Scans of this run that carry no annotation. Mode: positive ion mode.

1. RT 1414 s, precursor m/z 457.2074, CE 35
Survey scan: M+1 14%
191.2366[51], 209.0780[22], 213.2452[4], 233.1432[3], 249.1633[3], 295.2553[4], 296.7241[4], 328.1399[6], 385.3594[4], 403.1916[6], 412.1675[3], 420.4903[5], 421.1279[12], 433.5050[10], 437.4393[3], 438.9402[100], 439.8108[3].

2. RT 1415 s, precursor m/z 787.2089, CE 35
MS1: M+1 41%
254.2325[19], 273.0626[15], 293.1709[36], 309.2064[26], 317.0074[45], 333.1652[100], 401.0272[22], 443.1598[27], 561.3596[20], 584.6935[31], 625.4507[45], 668.1388[13], 685.9094[21], 701.1534[38], 743.0870[41], 754.5331[14], 762.6287[14], 766.4447[31], 769.6739[25], 772.0427[46], 772.7015[41], 773.3581[20].

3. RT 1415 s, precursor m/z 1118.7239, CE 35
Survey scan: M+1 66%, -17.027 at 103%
313.2903[10], 391.3430[18], 574.1960[23], 746.4131[9], 764.9327[26], 820.9999[66], 824.3212[13], 853.4814[23], 904.3552[20], 956.5568[24], 976.4141[100], 1001.6396[8], 1030.2220[39], 1033.3479[38], 1073.1073[46], 1088.3783[8].

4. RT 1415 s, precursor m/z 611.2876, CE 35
195.1295[10], 196.1537[8], 236.2597[6], 237.2741[6], 366.3051[11], 367.3043[9], 368.2151[7], 369.1655[7], 370.3141[11], 397.2686[38], 398.2698[62], 399.2706[82], 436.2313[7], 437.1903[9], 438.2505[14], 448.2901[16], 449.2852[71], 450.2690[100], 523.2740[8], 579.3173[44], 593.3383[32], 594.2943[5].

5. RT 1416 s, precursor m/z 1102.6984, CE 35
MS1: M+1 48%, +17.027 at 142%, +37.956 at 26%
485.2949[13], 486.2988[13], 487.2976[9], 536.1001[5], 599.3458[7], 607.3285[6], 608.2485[9], 632.7300[5], 647.2137[20], 648.2581[24], 665.3665[59], 666.3728[100], 835.2617[5], 891.2990[5], 892.2487[12], 893.2811[10], 971.5775[6], 1044.0261[9], 1044.6411[17], 1074.5803[7], 1084.0680[10], 1084.6786[38].

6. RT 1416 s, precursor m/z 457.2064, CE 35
147.1449[3], 182.0576[29], 191.1796[58], 209.0156[43], 231.1649[8], 277.0819[5], 328.1307[33], 359.2865[5], 367.1927[9], 371.2433[4], 375.8239[9], 377.2589[6], 382.1502[5], 395.1024[6], 403.2296[4], 413.4060[5], 418.8267[5], 421.0787[36], 424.9871[6], 426.8385[5], 438.9182[100], 439.7920[18].

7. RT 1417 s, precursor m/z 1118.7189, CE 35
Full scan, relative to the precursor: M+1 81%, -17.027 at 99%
451.2706[15], 471.3652[8], 527.3120[23], 663.3480[9], 693.3874[23], 761.3657[36], 884.4901[14], 892.4159[23], 956.5447[73], 1030.4956[100], 1058.4497[39], 1068.5316[54], 1074.4219[38], 1086.2256[36], 1087.8530[43], 1091.7189[36], 1101.2496[34].

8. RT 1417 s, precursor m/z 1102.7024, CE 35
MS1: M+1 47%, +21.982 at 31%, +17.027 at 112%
339.1161[4], 485.2860[18], 486.2844[24], 487.1431[4], 607.3185[7], 608.2639[4], 633.4464[4], 647.3068[13], 648.2952[30], 665.2726[66], 666.2899[100], 746.2148[3], 834.5967[4], 835.3005[5], 892.3798[12], 893.5431[13], 971.1785[8], 989.4958[6], 1044.3081[33], 1074.4717[4], 1083.9641[4], 1084.5819[38].

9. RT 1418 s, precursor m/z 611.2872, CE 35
195.1567[9], 196.1251[9], 236.1556[7], 237.1826[5], 365.4246[7], 366.3855[8], 367.3284[7], 369.1476[9], 370.1848[8], 395.1455[4], 397.2144[37], 398.3002[66], 399.3190[73], 436.1753[6], 437.1754[10], 438.2598[10], 448.2357[15], 449.2310[62], 450.2863[100], 553.3678[6], 579.3387[41], 593.2953[37].

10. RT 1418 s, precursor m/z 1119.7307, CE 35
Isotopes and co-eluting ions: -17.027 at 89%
527.2878[21], 532.4266[17], 541.2104[9], 545.1818[5], 567.7075[21], 692.3684[22], 732.4645[18], 780.6151[8], 795.4138[46], 813.9669[33], 954.5358[10], 957.6951[20], 987.5623[7], 1008.4015[60], 1022.7134[9], 1031.5444[24], 1038.3594[28], 1045.7347[6], 1057.6882[100], 1102.1838[17].

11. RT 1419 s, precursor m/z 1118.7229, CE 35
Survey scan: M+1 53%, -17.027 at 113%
338.9974[29], 648.3176[28], 681.1462[15], 785.4548[28], 795.3997[13], 890.3896[17], 1085.1006[30], 1085.9563[100], 1100.0253[55].

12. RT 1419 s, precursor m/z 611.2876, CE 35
195.1932[10], 196.1747[9], 197.1566[6], 236.0937[9], 237.2027[8], 366.2614[10], 367.2251[14], 368.1812[6], 369.2695[10], 370.2727[9], 397.2293[42], 398.2647[65], 399.2554[100], 437.2054[9], 438.2501[15], 448.2480[25], 449.3259[73], 450.3542[99], 523.3808[6], 579.3877[43], 593.2998[32], 594.2781[7].

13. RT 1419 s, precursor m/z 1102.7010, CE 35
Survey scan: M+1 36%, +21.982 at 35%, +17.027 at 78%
339.2748[7], 392.2873[5], 485.3534[28], 486.3058[17], 487.5683[4], 505.2870[4], 599.5712[5], 607.4338[12], 608.3943[9], 647.2528[12], 648.3660[40], 665.2943[74], 666.2267[100], 745.5764[6], 746.3616[3], 832.0293[4], 892.3389[22], 893.4175[11], 971.4688[10], 989.4551[13], 1044.5085[47], 1084.3861[55].

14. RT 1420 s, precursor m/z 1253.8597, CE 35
514.5906[3], 797.7777[15], 1035.2269[13], 1073.3900[10], 1083.2629[7], 1121.6840[8], 1122.5094[63], 1142.6965[7], 1143.3325[10], 1152.8098[22], 1170.0813[99], 1173.1162[100], 1184.1520[57], 1186.2786[39], 1203.4584[8], 1208.5181[60], 1209.3312[5], 1210.2760[14], 1217.3638[9], 1224.4219[62].

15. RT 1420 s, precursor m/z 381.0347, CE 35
311.9888[32], 312.9930[100].

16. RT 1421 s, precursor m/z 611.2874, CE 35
195.0721[11], 196.1046[10], 236.2218[6], 365.2789[6], 366.2935[12], 367.2596[8], 368.1806[6], 369.2044[9], 370.3058[8], 397.2448[39], 398.2484[66], 399.2269[92], 436.2966[6], 437.2476[11], 438.3147[12], 448.2797[25], 449.2851[67], 450.2410[100], 509.4015[5], 553.3115[5], 579.2438[54], 593.3530[35].

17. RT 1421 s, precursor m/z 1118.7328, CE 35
385.0891[9], 754.2020[27], 794.4419[41], 858.5625[18], 863.6288[8], 900.0975[63], 957.2377[9], 1000.3055[13], 1020.8320[24], 1050.3293[25], 1051.3545[14], 1078.5112[100], 1080.6807[80], 1082.6898[70], 1087.0134[32], 1088.0068[37], 1089.5380[71], 1091.6204[5], 1097.7930[32], 1100.0991[71], 1100.7180[14].

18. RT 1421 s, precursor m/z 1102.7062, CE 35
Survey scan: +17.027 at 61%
339.1558[4], 371.9914[5], 391.3650[4], 485.3258[23], 486.3139[20], 504.3567[4], 514.2845[5], 608.3599[7], 632.3674[5], 647.3455[15], 648.3009[22], 665.3151[68], 666.3907[100], 746.1823[9], 874.8124[5], 892.5712[11], 893.4779[6], 971.4301[7], 989.4922[4], 1044.4375[23], 1074.4189[4], 1084.5869[41].

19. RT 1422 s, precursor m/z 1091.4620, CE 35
530.3911[6], 749.1667[6], 767.2971[11], 929.5031[20], 936.1379[61], 955.7673[11], 976.6204[14], 1036.9250[20], 1041.4766[61], 1066.1714[80], 1072.2808[7], 1073.4470[100].

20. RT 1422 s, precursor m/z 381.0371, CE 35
311.9900[29], 312.9831[100].

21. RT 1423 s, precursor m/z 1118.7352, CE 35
435.2097[9], 682.1293[10], 700.2336[4], 817.4800[8], 925.4446[13], 931.6206[9], 1043.5817[5], 1085.3633[100], 1086.3674[10].

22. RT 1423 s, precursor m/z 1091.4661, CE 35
592.4146[13], 929.4067[56], 958.1891[35], 961.3190[16], 968.4056[31], 1018.9319[21], 1023.5564[19], 1043.7791[6], 1059.3722[100], 1061.1272[52], 1062.4247[99], 1074.4241[16].

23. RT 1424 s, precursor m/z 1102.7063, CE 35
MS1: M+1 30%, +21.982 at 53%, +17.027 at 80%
339.2961[6], 485.1512[23], 486.2286[19], 487.3070[7], 504.2537[9], 505.2525[5], 537.2371[4], 607.3046[6], 608.3484[12], 647.2008[22], 648.4655[23], 665.3671[89], 666.3358[100], 834.2694[5], 835.3859[6], 891.8190[10], 892.6924[12], 893.5199[5], 971.2958[12], 989.4319[10], 1044.4406[41], 1084.6191[45].

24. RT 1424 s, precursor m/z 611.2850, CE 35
195.0582[16], 196.1406[10], 236.2160[7], 237.1803[7], 365.2104[7], 366.2736[12], 367.2601[11], 369.1570[10], 370.0614[8], 397.3629[36], 398.3033[79], 399.2697[93], 436.3259[8], 437.2817[10], 438.2479[15], 448.2714[21], 449.3373[85], 450.2751[100], 523.3256[5], 579.2070[44], 593.3442[30], 594.2565[7].

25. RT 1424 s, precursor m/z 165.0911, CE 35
105.1121[9], 133.0747[23], 135.0467[12], 150.0503[100].

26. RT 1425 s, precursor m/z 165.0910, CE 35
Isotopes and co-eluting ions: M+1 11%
105.0385[10], 133.0901[22], 134.1458[4], 135.0813[16], 150.0344[100].

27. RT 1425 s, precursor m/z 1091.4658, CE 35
889.8033[65], 911.4165[82], 1018.3438[100], 1033.9741[55].

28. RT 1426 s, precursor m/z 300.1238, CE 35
147.0517[100], 163.0195[11].

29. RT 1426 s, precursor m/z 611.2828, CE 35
174.1193[5], 194.9336[12], 196.1272[7], 197.2060[5], 365.2566[7], 366.2386[9], 367.3555[8], 368.2936[5], 369.3083[10], 370.3318[5], 397.2217[32], 398.2349[57], 399.2110[80], 436.2101[6], 437.2600[8], 438.1602[7], 448.2609[15], 449.2176[66], 450.2357[100], 553.3585[5], 579.3140[49], 593.3261[27].

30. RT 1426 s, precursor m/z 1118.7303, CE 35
623.8623[19], 680.3395[14], 758.4688[13], 762.6316[24], 770.3735[19], 802.4443[11], 818.3024[76], 850.3605[31], 862.6337[100], 938.2910[93], 1042.2744[59], 1056.7365[36], 1057.9921[14], 1073.4194[65], 1077.4048[28], 1086.1824[8], 1100.4727[60].

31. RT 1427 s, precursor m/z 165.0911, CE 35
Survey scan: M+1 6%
105.1184[12], 133.0466[21], 150.0930[100].

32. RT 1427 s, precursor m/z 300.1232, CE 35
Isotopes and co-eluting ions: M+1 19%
146.9960[100], 163.0652[9].

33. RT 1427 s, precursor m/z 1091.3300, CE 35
583.1840[53], 800.2991[100], 926.1531[63], 1030.4109[56], 1055.2996[39], 1063.9426[69], 1073.4668[96].

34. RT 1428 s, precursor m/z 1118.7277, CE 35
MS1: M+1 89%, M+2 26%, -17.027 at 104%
611.3102[9], 739.4872[10], 794.7212[13], 865.1794[29], 938.3159[23], 971.5134[8], 1061.3086[100], 1073.9685[21], 1090.8903[9], 1100.5792[22].

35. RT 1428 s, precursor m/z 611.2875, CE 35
195.0218[14], 196.0601[8], 237.2926[5], 365.2648[4], 366.3234[8], 367.3193[11], 368.3099[4], 369.3427[7], 370.3160[6], 397.2501[27], 398.2549[60], 399.2588[85], 436.3445[5], 437.2028[9], 438.1927[13], 448.2137[17], 449.2726[63], 450.2785[100], 553.3323[5], 578.7100[9], 579.3845[35], 593.2943[31].

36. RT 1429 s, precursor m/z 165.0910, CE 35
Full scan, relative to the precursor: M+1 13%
104.9951[9], 133.0924[22], 134.1684[4], 150.1030[100].

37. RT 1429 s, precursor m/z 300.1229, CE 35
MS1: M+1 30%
147.0506[100], 163.0441[6].

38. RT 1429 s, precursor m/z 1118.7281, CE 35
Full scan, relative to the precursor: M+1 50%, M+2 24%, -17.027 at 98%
556.9708[53], 584.3518[24], 665.4816[46], 839.8668[17], 956.3489[71], 986.3325[29], 1037.5508[100], 1060.7552[17], 1083.8633[32], 1099.9897[31], 1100.9021[27].

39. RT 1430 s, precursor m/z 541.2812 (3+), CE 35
491.3325[15], 497.8967[5], 509.6616[10], 525.6241[6], 736.5117[100].

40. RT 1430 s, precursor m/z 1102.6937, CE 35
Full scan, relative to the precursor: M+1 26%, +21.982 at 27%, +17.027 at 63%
339.3310[10], 372.2273[8], 485.3340[16], 486.3444[22], 487.1873[10], 504.4707[3], 537.2370[3], 607.1948[7], 608.2349[8], 647.3369[17], 648.4189[29], 665.2554[60], 666.2550[100], 746.3368[5], 835.2607[3], 891.6593[9], 892.7139[8], 893.5669[6], 971.4266[9], 1044.3318[25], 1074.4183[4], 1084.5605[43].

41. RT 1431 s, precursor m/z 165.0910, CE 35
105.0208[9], 133.0402[22], 135.1264[14], 150.0710[100].

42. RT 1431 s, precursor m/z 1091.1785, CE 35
665.2092[11], 861.8657[35], 900.4976[85], 986.2020[100], 1031.2871[43], 1032.1267[38], 1043.6003[17], 1058.1268[29].

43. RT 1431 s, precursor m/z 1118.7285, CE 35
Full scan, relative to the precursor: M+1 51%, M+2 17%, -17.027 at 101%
340.2547[20], 507.7103[24], 609.4103[22], 657.2496[31], 799.9825[33], 897.9426[19], 923.9250[20], 937.6884[100], 938.3314[46], 947.2430[65], 955.3293[46], 956.8060[80], 988.1066[12], 1056.0574[81], 1100.9258[36].

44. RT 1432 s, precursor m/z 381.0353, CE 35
311.9960[33], 313.0061[100].

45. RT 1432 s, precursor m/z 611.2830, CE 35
195.1725[9], 196.1677[8], 236.2939[5], 365.2690[7], 366.2384[9], 367.2364[11], 369.2341[8], 370.2921[9], 397.2245[31], 398.2606[66], 399.2133[89], 437.1570[8], 438.1804[12], 448.1376[16], 449.2143[67], 450.2846[100], 523.1648[5], 553.4073[5], 578.5942[5], 579.3000[43], 593.3110[25], 594.2170[5].

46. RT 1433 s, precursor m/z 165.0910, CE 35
105.0609[12], 133.0679[22], 134.0829[3], 135.1641[13], 150.0767[100].

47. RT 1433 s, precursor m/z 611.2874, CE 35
195.0332[15], 196.1645[9], 236.1272[5], 237.0840[6], 366.1920[8], 367.2158[9], 368.2726[7], 369.1638[7], 370.1516[10], 397.2567[35], 398.2767[59], 399.2499[88], 436.2007[5], 437.1960[12], 438.1981[15], 448.3141[19], 449.2310[59], 450.2375[100], 578.6960[6], 579.4271[38], 593.3265[28], 594.2698[6].

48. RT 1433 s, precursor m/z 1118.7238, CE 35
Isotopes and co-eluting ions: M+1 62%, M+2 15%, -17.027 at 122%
486.8560[9], 764.0883[50], 893.0402[39], 924.3972[66], 1100.4124[100].

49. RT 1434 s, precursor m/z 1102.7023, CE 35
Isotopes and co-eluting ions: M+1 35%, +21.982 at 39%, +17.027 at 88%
339.1761[6], 391.2565[5], 485.3281[23], 486.3344[20], 487.2967[7], 505.2328[5], 607.4973[7], 608.3611[11], 632.3986[4], 633.4045[4], 647.2723[29], 648.3124[34], 665.2903[79], 666.2719[100], 892.5526[17], 893.2740[4], 971.5247[9], 989.7205[8], 1044.3750[35], 1074.4016[5], 1084.0266[17], 1084.7366[35].

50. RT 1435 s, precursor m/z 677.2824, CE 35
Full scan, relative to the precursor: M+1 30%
265.0620[3], 373.3618[5], 396.3184[5], 409.3403[6], 482.9273[4], 497.3306[19], 504.1796[8], 519.1717[6], 533.5710[3], 543.1646[6], 585.1055[13], 593.7557[4], 615.4706[8], 627.2012[8], 640.7552[9], 641.5004[27], 645.5090[12], 659.2811[100].

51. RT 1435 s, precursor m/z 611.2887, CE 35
195.0961[10], 196.1557[10], 236.2587[5], 237.1483[5], 365.1862[8], 366.3479[10], 367.2891[11], 369.2877[8], 370.2931[7], 397.2509[29], 398.2556[59], 399.2770[78], 436.2354[6], 437.1931[7], 438.3125[13], 448.2305[19], 449.2871[65], 450.3439[100], 523.4135[8], 579.3078[43], 593.3143[27], 594.3635[6].

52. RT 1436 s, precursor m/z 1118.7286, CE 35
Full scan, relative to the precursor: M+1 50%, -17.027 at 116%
579.8715[52], 598.1000[44], 666.5766[23], 681.0258[80], 755.2250[17], 938.0303[95], 955.3883[71], 972.1831[44], 1064.6560[100].

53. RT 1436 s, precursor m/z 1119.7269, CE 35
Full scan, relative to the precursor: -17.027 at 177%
454.4519[19], 574.3564[8], 577.2972[30], 597.2969[37], 615.1465[9], 632.6384[30], 735.5493[100], 822.7299[26], 872.8315[97], 988.3809[9], 1077.2388[66], 1085.4473[84], 1101.6357[63].

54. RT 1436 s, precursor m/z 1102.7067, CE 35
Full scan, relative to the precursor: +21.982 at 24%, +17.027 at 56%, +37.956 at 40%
339.3133[5], 340.2349[4], 372.3612[7], 391.0855[5], 485.2370[15], 486.3497[19], 487.2873[4], 505.3048[3], 599.4193[3], 607.1182[5], 608.2743[7], 647.4416[20], 648.3258[25], 665.1767[72], 666.2046[100], 892.4727[17], 893.3770[5], 971.4651[4], 989.2002[5], 1044.3625[27], 1074.5879[5], 1084.5995[48].

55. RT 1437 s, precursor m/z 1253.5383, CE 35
500.3251[26], 643.6060[85], 1061.4763[19], 1172.7543[100], 1176.5681[61], 1195.8728[36], 1224.4756[96].

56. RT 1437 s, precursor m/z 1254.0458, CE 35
707.6176[12], 1125.5698[27], 1130.3079[14], 1172.1948[17], 1188.7988[100], 1191.7245[10], 1208.1982[46], 1216.1279[10], 1224.6193[13].

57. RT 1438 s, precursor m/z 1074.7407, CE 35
333.2122[9], 396.2512[12], 435.3517[6], 438.2850[16], 456.2840[13], 618.1736[15], 651.2949[24], 660.0619[22], 780.3182[15], 876.3048[14], 894.4696[96], 906.3459[7], 912.6715[83], 924.0979[27], 942.0623[17], 1018.0406[100], 1056.1364[42], 1057.2471[26].

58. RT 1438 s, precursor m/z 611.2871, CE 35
195.0899[14], 196.1088[12], 236.1672[8], 237.2725[5], 366.2777[10], 367.2578[11], 368.2661[6], 369.1990[7], 370.1641[10], 397.2596[35], 398.2792[60], 399.2650[92], 437.2018[10], 438.2491[14], 448.3163[22], 449.2087[59], 450.2012[100], 523.2620[6], 553.4499[6], 579.3052[50], 593.2858[37], 594.2198[6].

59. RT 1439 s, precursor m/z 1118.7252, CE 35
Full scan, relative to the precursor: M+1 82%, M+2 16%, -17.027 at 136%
449.3787[78], 547.5013[75], 558.9349[29], 875.2952[92], 920.7106[100], 938.2990[67], 955.3795[98], 1015.3425[93], 1070.3768[36], 1082.5023[100], 1090.5282[33].

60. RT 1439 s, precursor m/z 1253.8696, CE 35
496.3383[14], 642.1783[15], 653.6559[9], 855.6013[41], 942.4880[25], 985.5250[15], 1081.6191[12], 1151.5105[32], 1169.7502[64], 1172.6362[92], 1178.9847[13], 1183.4884[20], 1188.6044[100], 1191.5995[36], 1196.9769[9], 1201.8420[30], 1208.1256[41], 1221.2158[30], 1222.8821[20], 1232.5328[9], 1236.1453[8], 1236.8401[34].

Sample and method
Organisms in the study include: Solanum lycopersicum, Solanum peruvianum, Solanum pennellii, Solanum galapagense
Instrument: LTQ-FT (Thermo Fisher Scientific)
Run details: organism: Solanum peruvianum; tissue: fruit; cultivar: LA0372
Dataset: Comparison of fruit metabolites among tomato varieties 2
